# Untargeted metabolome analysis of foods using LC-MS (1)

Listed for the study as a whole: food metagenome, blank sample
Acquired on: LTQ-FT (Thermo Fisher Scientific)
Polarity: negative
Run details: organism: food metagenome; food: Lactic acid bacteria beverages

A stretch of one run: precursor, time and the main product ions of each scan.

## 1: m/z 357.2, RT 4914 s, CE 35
215.2 (45), 297.4 (50), 313.3 (86), 323.4 (211), 339.4 (999), 341.4 (173)

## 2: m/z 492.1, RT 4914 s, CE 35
388.3 (36), 445.6 (63), 454.3 (458), 455.4 (187), 456.3 (999), 457.2 (51), 473.6 (56), 474.5 (59)

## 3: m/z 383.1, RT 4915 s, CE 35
151.1 (33), 184.9 (32), 298.3 (37), 315.3 (36), 319.3 (36), 321.2 (89), 323.1 (301), 338.3 (38), 339.4 (208), 341.1 (999), 347.4 (32), 355.4 (42), 365.4 (137)

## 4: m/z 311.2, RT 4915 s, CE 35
169.9 (37), 183.0 (999), 184.0 (208), 197.1 (56), 198.2 (56), 209.3 (52), 239.3 (109), 243.4 (62), 247.3 (130), 248.2 (53), 249.2 (210), 264.9 (36), 267.3 (355), 281.2 (35), 283.1 (46), 293.3 (780), 295.4 (38), 311.2 (204)

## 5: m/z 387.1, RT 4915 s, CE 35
329.2 (34), 341.2 (999), 343.3 (39), 368.3 (49), 369.3 (263), 371.4 (55)

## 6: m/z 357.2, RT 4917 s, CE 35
243.3 (39), 297.2 (33), 323.3 (72), 339.3 (999), 341.3 (112)

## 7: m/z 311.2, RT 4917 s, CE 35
96.9 (31), 170.0 (37), 183.0 (999), 184.1 (168), 197.0 (87), 226.0 (44), 239.1 (80), 247.1 (49), 249.3 (222), 267.2 (267), 269.1 (33), 293.2 (921), 311.3 (51)

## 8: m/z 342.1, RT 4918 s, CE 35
119.0 (33), 130.8 (37), 144.1 (30), 179.0 (98), 180.0 (131), 199.0 (47), 279.2 (39), 295.1 (39), 296.6 (54), 297.3 (58), 298.3 (45), 300.5 (35), 305.4 (72), 313.4 (35), 323.4 (999), 324.4 (361), 325.3 (147)

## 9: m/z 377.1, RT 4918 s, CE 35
160.8 (72), 215.0 (90), 243.3 (43), 254.7 (34), 262.7 (38), 283.5 (32), 289.3 (33), 292.6 (34), 297.2 (40), 331.1 (103), 332.8 (100), 339.7 (59), 341.2 (999), 342.0 (31), 345.2 (37), 358.3 (98), 359.1 (193), 360.2 (58)

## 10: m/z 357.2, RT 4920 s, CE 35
285.2 (49), 313.3 (48), 323.4 (94), 339.3 (999), 341.3 (140)

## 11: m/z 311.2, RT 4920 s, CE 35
170.0 (83), 183.0 (956), 184.1 (250), 185.2 (34), 197.1 (97), 198.1 (42), 209.1 (38), 225.2 (46), 226.2 (52), 237.1 (35), 239.1 (44), 240.2 (39), 247.3 (103), 249.3 (152), 253.3 (65), 267.4 (274), 293.3 (999), 311.3 (167)

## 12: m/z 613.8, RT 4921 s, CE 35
331.1 (309), 344.1 (213), 434.1 (226), 483.4 (659), 492.8 (347), 507.1 (269), 539.3 (557), 540.0 (222), 541.2 (297), 545.3 (857), 555.3 (574), 567.1 (410), 568.2 (246), 569.5 (576), 576.3 (794), 578.2 (347), 595.4 (999), 596.2 (575)

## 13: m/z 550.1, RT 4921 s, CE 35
201.9 (139), 219.8 (954), 337.3 (101), 341.4 (96), 396.3 (143), 408.4 (169), 454.2 (999), 476.3 (57), 477.2 (79), 493.6 (140), 503.3 (129), 504.2 (194), 505.4 (191), 506.1 (58), 514.0 (226), 531.5 (454), 532.2 (147), 533.3 (105)

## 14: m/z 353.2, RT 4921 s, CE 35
183.0 (31), 239.2 (40), 259.3 (171), 297.2 (31), 307.2 (83), 309.3 (106), 316.0 (37), 335.2 (999), 337.3 (207)

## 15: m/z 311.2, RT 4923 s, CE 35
170.0 (36), 183.0 (999), 184.0 (200), 197.2 (168), 198.1 (32), 211.0 (53), 212.1 (39), 239.3 (73), 247.3 (75), 249.4 (120), 266.5 (37), 267.3 (392), 283.4 (39), 293.2 (831), 311.2 (106)

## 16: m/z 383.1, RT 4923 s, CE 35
292.6 (30), 315.0 (47), 321.6 (78), 323.1 (450), 325.7 (41), 337.4 (61), 339.2 (95), 341.3 (999), 347.2 (32), 365.1 (217), 365.9 (52)

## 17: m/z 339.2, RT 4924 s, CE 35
183.1 (285), 184.1 (35), 295.2 (73), 321.2 (999), 323.3 (163)

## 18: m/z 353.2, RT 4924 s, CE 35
183.1 (31), 199.1 (34), 259.3 (151), 285.5 (50), 309.3 (51), 317.4 (35), 335.3 (999), 337.4 (160)

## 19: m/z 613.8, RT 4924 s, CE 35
267.2 (119), 318.2 (119), 411.5 (153), 459.7 (219), 482.1 (157), 483.2 (107), 507.9 (99), 527.2 (107), 530.2 (84), 542.4 (108), 553.7 (81), 563.1 (105), 566.6 (231), 567.7 (373), 569.3 (631), 576.1 (88), 578.2 (231), 595.7 (999)

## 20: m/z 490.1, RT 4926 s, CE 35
452.3 (31), 454.2 (999), 471.1 (47)

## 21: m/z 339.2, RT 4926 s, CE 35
183.0 (234), 184.0 (40), 197.1 (38), 275.4 (37), 277.2 (40), 292.9 (33), 295.4 (80), 321.3 (999), 323.3 (185)

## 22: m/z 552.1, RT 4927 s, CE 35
219.8 (262), 220.8 (143), 221.8 (578), 394.2 (83), 424.3 (119), 436.1 (89), 440.9 (100), 455.5 (158), 456.3 (999), 506.2 (367), 506.9 (114), 509.2 (119), 514.2 (348), 516.2 (695), 528.9 (87), 533.5 (251), 534.4 (290), 537.4 (118)

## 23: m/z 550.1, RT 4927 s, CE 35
201.9 (151), 219.8 (732), 240.5 (55), 258.1 (92), 264.8 (170), 338.0 (55), 375.9 (76), 405.3 (50), 454.2 (999), 466.9 (76), 491.3 (54), 495.8 (145), 505.3 (158), 507.1 (57), 512.5 (104), 513.4 (123), 514.2 (596), 532.2 (461)

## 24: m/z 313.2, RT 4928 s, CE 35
183.1 (83), 185.1 (152), 197.1 (129), 199.2 (80), 213.3 (37), 242.0 (44), 247.2 (39), 249.4 (151), 251.3 (330), 253.2 (68), 267.4 (72), 269.2 (401), 277.1 (50), 285.2 (37), 293.3 (58), 295.1 (999), 297.0 (99), 298.2 (63)

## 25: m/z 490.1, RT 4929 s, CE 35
325.2 (30), 445.3 (64), 452.3 (72), 454.2 (999)

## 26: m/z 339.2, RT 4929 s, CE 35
170.0 (35), 182.9 (470), 184.0 (52), 197.2 (32), 293.2 (35), 295.0 (100), 321.3 (999), 323.4 (136)

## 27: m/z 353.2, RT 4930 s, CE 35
183.0 (34), 259.3 (150), 291.2 (44), 307.2 (81), 309.2 (62), 317.3 (43), 335.3 (999), 337.1 (211)

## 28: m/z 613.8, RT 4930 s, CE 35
283.4 (255), 361.2 (180), 366.3 (304), 373.1 (179), 381.3 (312), 398.2 (202), 452.2 (183), 495.3 (284), 518.3 (213), 551.2 (622), 556.2 (215), 566.8 (336), 567.4 (235), 575.2 (188), 577.3 (324), 578.1 (200), 586.5 (210), 595.4 (999)

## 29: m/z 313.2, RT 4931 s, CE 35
130.1 (61), 183.2 (181), 185.1 (128), 186.0 (79), 197.2 (216), 199.3 (130), 249.4 (187), 251.3 (474), 253.2 (92), 267.4 (200), 269.2 (847), 270.3 (104), 271.3 (82), 277.3 (217), 285.2 (135), 294.7 (403), 295.4 (999), 297.3 (211)

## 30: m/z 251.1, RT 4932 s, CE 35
101.0 (208), 131.0 (255), 155.1 (296), 161.0 (240), 164.8 (163), 168.9 (177), 179.1 (425), 191.2 (292), 195.6 (244), 207.1 (702), 208.2 (389), 209.3 (407), 214.9 (372), 215.9 (173), 223.0 (855), 233.1 (661), 235.3 (218), 251.1 (999)

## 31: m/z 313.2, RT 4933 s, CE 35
169.1 (67), 183.2 (112), 185.1 (96), 197.1 (58), 213.0 (45), 225.2 (41), 229.2 (82), 251.4 (165), 253.3 (157), 255.1 (54), 267.3 (269), 269.2 (587), 277.2 (69), 294.3 (56), 295.3 (999), 296.1 (39), 297.3 (66), 298.1 (50)

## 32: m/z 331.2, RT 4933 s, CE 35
269.4 (48), 285.2 (46), 295.2 (36), 313.2 (999), 315.3 (32)

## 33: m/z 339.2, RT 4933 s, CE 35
183.0 (239), 198.2 (34), 239.2 (32), 279.1 (37), 293.1 (43), 295.3 (112), 321.3 (999), 323.2 (184), 339.3 (33)

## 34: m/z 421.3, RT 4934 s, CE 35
171.0 (63), 209.3 (37), 243.4 (43), 267.4 (34), 325.3 (99), 339.3 (103), 341.3 (999), 342.3 (55), 349.1 (64), 353.5 (56), 357.3 (188), 361.1 (106), 375.2 (139), 377.2 (353), 378.1 (76), 393.6 (41), 403.2 (435), 403.8 (41)

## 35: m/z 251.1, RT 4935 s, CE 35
88.8 (64), 92.9 (85), 101.1 (178), 113.1 (87), 127.1 (66), 141.1 (72), 161.1 (253), 168.9 (53), 183.1 (299), 191.2 (270), 207.2 (690), 208.0 (184), 209.2 (486), 215.0 (372), 221.1 (207), 223.3 (344), 233.2 (864), 251.1 (999)

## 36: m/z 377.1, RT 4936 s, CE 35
179.0 (50), 213.3 (52), 215.1 (58), 251.3 (73), 292.9 (43), 308.3 (57), 309.2 (36), 333.0 (92), 335.8 (44), 341.2 (999), 344.5 (39), 358.3 (187), 359.2 (259), 360.2 (53)

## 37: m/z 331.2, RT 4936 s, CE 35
269.1 (33), 313.3 (999)

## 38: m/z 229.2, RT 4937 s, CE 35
92.9 (69), 108.8 (60), 157.1 (126), 158.2 (104), 167.2 (176), 169.1 (198), 173.1 (89), 181.0 (55), 183.0 (967), 185.0 (695), 186.1 (198), 192.6 (122), 199.3 (150), 201.1 (180), 201.8 (82), 209.2 (108), 211.0 (999), 213.1 (144)

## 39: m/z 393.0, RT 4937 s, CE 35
243.0 (999), 255.0 (70), 290.9 (148), 300.4 (126), 302.9 (49), 306.1 (62), 313.3 (171), 315.6 (76), 321.2 (50), 324.1 (181), 328.6 (52), 347.1 (142), 349.7 (103), 351.1 (66), 357.3 (55), 358.3 (63), 374.6 (398), 375.5 (169)

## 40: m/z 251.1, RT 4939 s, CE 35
85.0 (122), 96.8 (126), 125.1 (155), 161.1 (162), 167.0 (149), 177.1 (125), 178.8 (235), 180.3 (117), 187.2 (115), 203.1 (109), 207.2 (527), 208.7 (324), 209.3 (369), 214.7 (144), 221.1 (138), 222.4 (113), 233.0 (524), 251.2 (999)

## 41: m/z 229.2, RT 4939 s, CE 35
74.6 (126), 92.7 (87), 125.1 (129), 126.8 (42), 139.1 (40), 156.4 (47), 157.1 (123), 167.2 (550), 169.1 (132), 183.2 (527), 185.0 (198), 188.7 (34), 198.8 (36), 209.1 (224), 211.0 (999), 213.0 (204), 217.0 (86), 221.1 (106)

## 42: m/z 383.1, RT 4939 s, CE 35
113.1 (33), 160.9 (40), 237.3 (33), 321.5 (80), 323.3 (373), 339.5 (83), 341.2 (999), 346.4 (39), 347.2 (92), 353.5 (40), 363.6 (38), 364.4 (106), 365.2 (237), 367.5 (48)

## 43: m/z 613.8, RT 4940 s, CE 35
197.1 (276), 287.1 (301), 361.1 (288), 395.8 (579), 397.2 (263), 509.6 (365), 510.3 (501), 525.6 (501), 568.9 (606), 569.7 (714), 572.1 (333), 577.3 (999), 578.2 (353), 584.4 (308), 587.1 (755), 590.3 (417), 595.2 (952), 599.8 (528)

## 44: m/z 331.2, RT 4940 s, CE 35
313.3 (999)

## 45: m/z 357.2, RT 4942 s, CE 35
229.2 (38), 257.1 (39), 271.0 (31), 285.3 (43), 297.4 (38), 299.2 (32), 321.4 (30), 323.4 (84), 339.3 (999), 341.2 (92)

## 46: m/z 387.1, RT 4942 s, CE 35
257.1 (36), 299.4 (34), 341.2 (999), 343.2 (37), 351.5 (41), 353.6 (84), 368.4 (85), 369.3 (333), 371.5 (90)

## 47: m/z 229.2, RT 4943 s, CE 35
86.9 (87), 92.9 (56), 119.1 (73), 144.1 (52), 150.7 (45), 167.1 (129), 169.0 (49), 182.0 (40), 183.2 (506), 185.0 (260), 193.1 (91), 201.1 (84), 203.0 (103), 208.9 (83), 211.1 (999), 212.0 (39), 212.9 (56), 214.3 (47)

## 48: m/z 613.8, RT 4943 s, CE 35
197.5 (309), 269.0 (162), 341.2 (163), 414.4 (200), 425.3 (233), 517.3 (210), 518.2 (638), 546.0 (250), 551.8 (161), 553.3 (348), 555.2 (777), 568.4 (594), 575.4 (999), 577.2 (277), 578.1 (849), 585.6 (733), 595.3 (734), 599.7 (342)

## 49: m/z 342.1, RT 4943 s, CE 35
118.8 (34), 142.9 (39), 171.0 (33), 179.1 (75), 179.9 (100), 185.1 (38), 199.0 (57), 269.1 (41), 280.3 (46), 297.3 (145), 298.2 (41), 300.0 (34), 323.3 (999), 324.4 (450), 325.4 (233), 326.4 (32)

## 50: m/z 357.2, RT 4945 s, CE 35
285.3 (62), 295.4 (32), 313.3 (35), 321.3 (32), 323.2 (145), 339.3 (999), 341.2 (151)

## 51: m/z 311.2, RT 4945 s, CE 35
169.9 (34), 182.9 (999), 184.1 (107), 197.0 (148), 198.0 (86), 225.2 (31), 239.3 (75), 247.1 (120), 249.3 (200), 253.2 (51), 265.1 (41), 267.2 (446), 293.2 (869), 294.6 (33), 311.3 (140)

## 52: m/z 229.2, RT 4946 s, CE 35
97.0 (42), 155.7 (32), 157.1 (57), 167.1 (86), 169.1 (82), 183.1 (435), 185.0 (261), 185.9 (120), 186.9 (40), 187.9 (33), 192.9 (85), 211.1 (999), 213.2 (100)

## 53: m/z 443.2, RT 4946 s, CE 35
243.6 (188), 255.3 (280), 269.4 (169), 302.3 (249), 329.2 (185), 341.1 (247), 353.4 (527), 360.9 (277), 381.5 (316), 383.3 (228), 387.3 (429), 397.2 (638), 398.8 (211), 399.5 (206), 401.0 (362), 407.4 (310), 414.9 (227), 425.3 (999)

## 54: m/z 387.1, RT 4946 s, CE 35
198.7 (35), 299.5 (32), 325.4 (42), 341.2 (999), 342.2 (30), 343.4 (37), 350.7 (38), 353.3 (39), 369.2 (359), 371.2 (53), 372.4 (31)

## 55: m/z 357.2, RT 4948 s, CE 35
299.2 (41), 323.3 (111), 339.3 (999), 341.3 (111)

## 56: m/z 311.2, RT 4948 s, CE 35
170.0 (74), 183.0 (999), 184.0 (206), 197.1 (173), 239.2 (81), 240.0 (39), 241.3 (48), 247.2 (72), 248.2 (43), 249.3 (144), 253.4 (37), 265.1 (58), 266.5 (42), 267.2 (332), 269.4 (33), 283.3 (69), 293.2 (747), 311.2 (143)

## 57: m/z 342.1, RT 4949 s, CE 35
113.0 (75), 113.9 (40), 179.0 (214), 180.0 (115), 199.1 (38), 247.3 (35), 255.4 (56), 268.9 (72), 279.4 (120), 281.4 (35), 286.4 (30), 297.2 (51), 298.1 (51), 306.4 (31), 323.3 (999), 324.3 (486), 325.4 (269), 326.5 (40)

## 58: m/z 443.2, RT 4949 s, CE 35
267.2 (109), 270.4 (108), 313.3 (137), 317.1 (181), 337.2 (305), 353.4 (451), 357.1 (194), 383.4 (146), 387.3 (449), 389.6 (101), 396.7 (203), 397.4 (107), 399.1 (999), 400.5 (126), 407.2 (752), 411.2 (120), 424.1 (154), 425.3 (959)

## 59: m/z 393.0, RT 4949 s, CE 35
193.0 (93), 243.0 (999), 243.9 (80), 277.3 (44), 291.0 (86), 303.3 (30), 305.4 (54), 323.9 (103), 343.1 (64), 347.0 (65), 349.3 (117), 351.5 (44), 357.1 (69), 374.0 (36), 375.3 (299), 393.2 (36)

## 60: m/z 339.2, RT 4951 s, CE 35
183.1 (283), 183.9 (48), 275.2 (47), 293.3 (35), 295.3 (46), 321.3 (999), 323.2 (103), 339.3 (48)

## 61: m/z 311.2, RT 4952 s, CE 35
170.0 (54), 183.0 (999), 184.0 (328), 197.1 (80), 198.0 (87), 211.1 (39), 226.2 (43), 247.2 (79), 249.1 (129), 266.7 (62), 267.4 (209), 269.2 (44), 281.1 (35), 283.3 (40), 292.7 (68), 293.4 (935), 295.0 (34), 311.3 (182)

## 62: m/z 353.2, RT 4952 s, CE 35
256.9 (32), 259.2 (191), 291.5 (55), 305.2 (66), 309.3 (49), 317.3 (77), 335.2 (999), 337.3 (256)

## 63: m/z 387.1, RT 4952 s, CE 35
209.3 (38), 213.1 (53), 274.0 (64), 297.2 (35), 312.9 (32), 329.2 (36), 341.2 (999), 343.0 (48), 359.4 (40), 369.2 (577), 371.4 (69)

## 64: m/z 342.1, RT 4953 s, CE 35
179.1 (136), 180.0 (159), 214.1 (36), 229.2 (35), 297.3 (133), 298.4 (73), 323.3 (999), 324.3 (339), 325.3 (139), 326.3 (31)

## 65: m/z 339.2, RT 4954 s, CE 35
183.0 (293), 184.0 (44), 239.0 (43), 293.1 (38), 295.2 (55), 295.9 (32), 321.3 (999), 323.3 (149), 339.4 (30)

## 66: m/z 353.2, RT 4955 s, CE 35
183.1 (54), 213.1 (44), 259.1 (100), 285.3 (55), 293.1 (31), 305.3 (40), 309.3 (50), 316.9 (82), 335.4 (999), 337.4 (135), 338.0 (31)

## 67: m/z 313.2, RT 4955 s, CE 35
126.8 (59), 183.3 (53), 183.9 (76), 184.9 (54), 197.2 (101), 199.1 (120), 225.2 (54), 233.2 (85), 251.2 (359), 253.4 (114), 255.3 (126), 267.3 (282), 269.3 (675), 270.4 (92), 277.2 (74), 294.1 (55), 295.2 (999), 297.3 (111)

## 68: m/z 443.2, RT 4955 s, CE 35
197.2 (224), 265.8 (245), 281.3 (250), 335.4 (403), 339.3 (408), 353.2 (832), 355.4 (528), 363.2 (658), 371.4 (277), 381.6 (303), 387.3 (999), 388.5 (337), 397.3 (481), 398.1 (384), 399.3 (512), 401.2 (344), 425.1 (928), 433.8 (489)

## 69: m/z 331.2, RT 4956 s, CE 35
313.3 (999), 315.3 (31)

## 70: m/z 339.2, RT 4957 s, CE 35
183.0 (157), 197.0 (30), 295.2 (45), 321.2 (999), 322.4 (34), 323.3 (139)

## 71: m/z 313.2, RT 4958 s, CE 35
155.0 (54), 185.1 (46), 197.2 (194), 199.1 (63), 227.2 (48), 229.2 (73), 233.0 (37), 241.0 (93), 249.4 (47), 251.2 (340), 267.2 (216), 269.2 (529), 270.8 (59), 283.3 (39), 285.2 (71), 295.2 (999), 297.2 (281), 298.2 (39)

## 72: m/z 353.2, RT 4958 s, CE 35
183.1 (34), 259.3 (113), 269.3 (51), 277.3 (32), 309.1 (63), 316.9 (35), 335.3 (999), 336.3 (32), 337.3 (212)

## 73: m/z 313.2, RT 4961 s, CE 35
183.5 (60), 185.1 (150), 197.2 (68), 199.2 (35), 225.0 (33), 241.3 (32), 248.4 (32), 250.6 (78), 251.3 (236), 253.2 (91), 255.3 (52), 267.3 (180), 269.2 (513), 285.3 (38), 293.7 (39), 295.3 (999), 296.2 (36), 297.2 (226)

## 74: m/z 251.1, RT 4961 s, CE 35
111.0 (70), 112.9 (184), 130.9 (144), 135.0 (120), 142.9 (115), 149.1 (203), 152.9 (97), 173.0 (106), 178.9 (165), 183.1 (221), 195.3 (98), 202.8 (72), 207.1 (305), 209.2 (646), 214.9 (233), 225.0 (121), 233.1 (479), 251.1 (999)
